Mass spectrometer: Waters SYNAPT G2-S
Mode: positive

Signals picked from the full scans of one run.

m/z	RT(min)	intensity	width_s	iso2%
370.870	11.17	2.3e2	56	-
420.885	11.17	2.2e2	56	-
577.243	11.17	2.0e2	56	-
206.888	11.17	1.8e2	41	-
164.082	11.17	1.8e2	44	-
331.208	11.23	6.0e2	20	-
367.151	11.23	3.8e2	23	-
255.119	11.23	3.6e2	67	-
362.150	11.23	3.2e2	91	-
282.280	11.23	2.1e2	64	-
126.102	11.23	1.7e2	16	-
273.132	11.23	1.5e2	36	-
189.113	11.29	4.1e2	131	-
207.110	11.29	4.0e2	49	-
514.866	11.29	3.1e2	39	-
204.123	11.29	2.9e2	47	-
191.028	11.29	1.9e2	36	-
677.436	11.36	1.4e3	16	-
421.146	11.36	8.6e2	31	-
165.115	11.36	5.6e2	28	-
750.788	11.36	5.2e2	23	-
766.748	11.36	3.8e2	44	-
167.117	11.36	3.8e2	31	-
249.047	11.36	3.7e2	103	-
154.098	11.36	3.3e2	159	-
231.099	11.36	2.9e2	115	-
400.216	11.36	2.6e2	20	-
153.066	11.36	2.4e2	39	-
768.759	11.36	2.0e2	28	-
414.215	11.36	1.9e2	36	-
448.883	11.36	1.7e2	75	-
383.318	11.36	1.4e2	28	-
150.103	11.42	7.8e2	231	-
109.076	11.42	6.3e2	151	-
266.842	11.42	2.9e2	31	-
138.091	11.42	2.4e2	98	-
166.109	11.50	4.6e2	119	-
398.240	11.50	3.2e2	67	-
191.118	11.50	3.1e2	28	-
181.108	11.50	3.0e2	79	-
308.208	11.50	2.8e2	36	-
175.098	11.50	2.7e2	75	-
412.847	11.50	2.5e2	31	-
162.112	11.50	1.9e2	20	-
159.091	11.50	1.9e2	36	-
587.249	11.50	1.6e2	32	-
289.068	11.56	6.2e2	83	-
452.827	11.56	3.3e2	52	-
350.267	11.56	3.3e2	31	-
616.805	11.56	3.1e2	28	-
251.045	11.56	2.6e2	36	-
250.179	11.56	2.2e2	43	-
177.103	11.56	1.3e2	31	-
485.301	11.63	5.3e2	23	-
376.221	11.63	4.1e2	20	-
650.847	11.63	3.8e2	106	-
216.837	11.63	3.3e2	64	-
232.169	11.63	3.0e2	60	-
201.111	11.63	2.8e2	70	-
294.938	11.63	2.6e2	80	-
606.781	11.63	2.3e2	59	-
255.055	11.63	2.1e2	52	-
168.139	11.63	1.9e2	68	-
441.106	11.63	1.8e2	32	-
725.296	11.63	1.6e2	39	-
373.120	11.69	5.2e2	47	-
165.048	11.69	2.9e2	35	-
249.146	11.69	2.0e2	32	-
124.076	11.69	2.0e2	67	-
152.107	11.69	1.7e2	36	-
684.199	11.75	2.3e2	23	-
145.105	11.75	1.7e2	47	-
357.148	11.83	5.6e2	52	-
153.103	11.83	4.7e2	111	-
371.125	11.83	4.5e2	20	-
182.191	11.83	3.1e2	103	-
164.144	11.83	2.8e2	100	-
562.790	11.83	2.7e2	28	-
152.082	11.83	2.3e2	56	-
355.153	11.83	2.2e2	24	-
756.721	11.83	2.2e2	24	-
171.062	11.83	1.9e2	36	-
123.092	11.88	1.6e3	223	-
779.146	11.88	6.6e2	24	-
389.095	11.88	4.1e2	56	-
135.003	11.88	4.0e2	83	-
103.076	11.88	3.4e2	136	-
357.141	11.88	3.1e2	39	-
631.114	11.88	2.5e2	47	-
489.190	11.88	2.2e2	64	-
123.940	11.88	1.8e2	28	-
126.066	11.88	1.8e2	36	-
817.663	11.88	1.6e2	28	-
230.144	11.96	6.5e2	111	-
780.152	11.96	6.4e2	24	-
245.137	11.96	4.5e2	239	-
151.123	11.96	4.5e2	111	-
546.826	11.96	4.4e2	20	-
178.134	11.96	4.3e2	28	-
759.219	11.96	4.0e2	20	-
